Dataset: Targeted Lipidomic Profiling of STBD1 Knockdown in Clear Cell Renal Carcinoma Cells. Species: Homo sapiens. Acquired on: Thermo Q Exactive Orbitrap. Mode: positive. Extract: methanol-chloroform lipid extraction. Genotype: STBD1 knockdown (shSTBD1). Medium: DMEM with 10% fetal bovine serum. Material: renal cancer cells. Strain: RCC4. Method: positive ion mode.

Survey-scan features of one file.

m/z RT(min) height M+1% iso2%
832.6642 11.94 2.3e7 53 16
810.6824 11.94 8.5e6 55 16
792.6716 11.94 4.4e6 56 16
635.6818 11.94 1.3e6 45 12
630.6187 11.94 1.2e6 44 10
1642.3401 11.94 1.2e6 106 61
616.5645 11.94 1.1e6 43 11
848.6381 11.94 1.0e6 48 20
576.5720 11.94 7.4e5 36 -
806.6486 11.99 1.1e7 51 14
463.4485 11.99 6.6e6 28 5
784.6667 11.99 3.6e6 52 15
766.6559 11.99 1.8e6 53 13
774.6013 11.99 8.7e5 53 14
800.6176 11.99 7.1e5 51 16
668.5957 12.02 2.4e6 48 12
646.6139 12.02 1.1e6 43 -
628.6033 12.02 1.0e6 46 -
815.7009 12.05 1.4e6 52 14
642.5805 12.07 8.5e5 41 -
660.6778 12.18 2.9e6 47 11
834.6801 12.32 7.7e6 54 16
812.6984 12.32 2.6e6 54 15
1136.8045 12.32 1.7e6 69 25
1158.7863 12.32 1.5e6 69 28
650.6452 12.32 8.6e5 47 11
808.6642 12.38 3.2e6 51 14
786.6824 12.38 1.5e6 52 13
832.2416 12.40 1.2e7 81 70
859.2522 12.40 1.7e6 79 67
656.5959 12.43 9.2e5 42 11
820.6649 12.54 1.7e6 51 -
996.7334 12.60 4.0e6 59 20
974.7518 12.60 3.0e6 63 21
577.5174 12.63 7.8e5 40 -
619.5278 12.71 1.0e7 41 9
624.6293 12.71 2.0e6 44 10
1216.0667 12.71 8.9e5 82 33
647.4591 12.73 5.7e6 48 11
645.5435 12.79 3.5e6 45 11
815.7011 12.81 2.2e6 51 15
670.6111 12.95 1.5e7 47 11
648.6293 12.95 8.2e6 46 -
630.6187 12.95 7.6e6 46 -
1318.2346 12.95 1.5e6 89 42
686.5849 12.95 7.1e5 42 13
860.6955 12.98 1.1e6 57 16
644.5954 13.03 4.3e6 43 10
604.6030 13.03 3.9e6 43 10
622.6136 13.03 3.6e6 42 9
632.6325 13.03 1.9e6 48 10
650.6409 13.03 1.1e6 46 -
1456.2862 13.03 8.3e5 98 -
834.6796 13.06 2.7e7 56 16
812.6977 13.06 1.5e7 52 16
794.6869 13.06 6.8e6 53 15
1646.3711 13.06 2.0e6 104 61
789.8041 13.06 1.0e6 54 16
850.6554 13.06 9.4e5 57 28
802.6328 13.06 8.8e5 57 14
670.6114 13.16 3.4e6 47 11
648.6296 13.16 1.3e6 47 -
630.6190 13.16 1.2e6 47 -
906.2604 13.22 1.5e7 88 81
933.2709 13.22 2.4e6 87 76
565.6401 13.27 1.0e7 43 9
672.6271 13.35 2.6e6 47 11
650.6453 13.35 2.4e6 47 30
836.6961 13.40 5.5e6 53 15
814.7143 13.40 2.9e6 52 15
624.6298 13.40 1.2e6 46 9
646.6117 13.40 1.2e6 42 -
658.6123 13.54 1.3e6 46 10
605.5490 13.71 7.7e5 40 7
647.5593 13.73 3.4e6 43 10
482.9546 13.82 2.3e6 68 -
980.2793 13.93 1.3e7 95 89
1007.2895 13.93 1.8e6 96 87
698.6424 13.96 1.2e6 53 11
672.6266 14.04 1.5e7 47 10
632.6343 14.04 9.7e6 46 11
650.6448 14.04 9.6e6 47 12
1322.2659 14.04 1.8e6 94 43
830.6638 14.04 1.4e6 51 15
862.7109 14.04 8.1e5 56 17
612.6450 14.37 8.1e5 48 11
652.6610 14.39 2.6e6 45 10
674.6428 14.39 2.5e6 48 11
1055.2988 14.61 1.3e7 93 61
1054.2982 14.61 1.2e7 - -
1081.3085 14.61 1.6e6 105 102
700.6585 14.92 1.0e6 46 11
533.5272 14.97 2.2e6 37 7
1128.3173 15.08 1.2e7 111 -
1155.3274 15.08 1.4e6 110 106
747.8066 15.11 1.4e6 53 15
550.5924 15.38 2.2e6 41 -
885.6732 15.41 4.6e6 65 23
1203.3366 15.44 1.1e7 103 73
1202.3358 15.44 8.8e6 - -
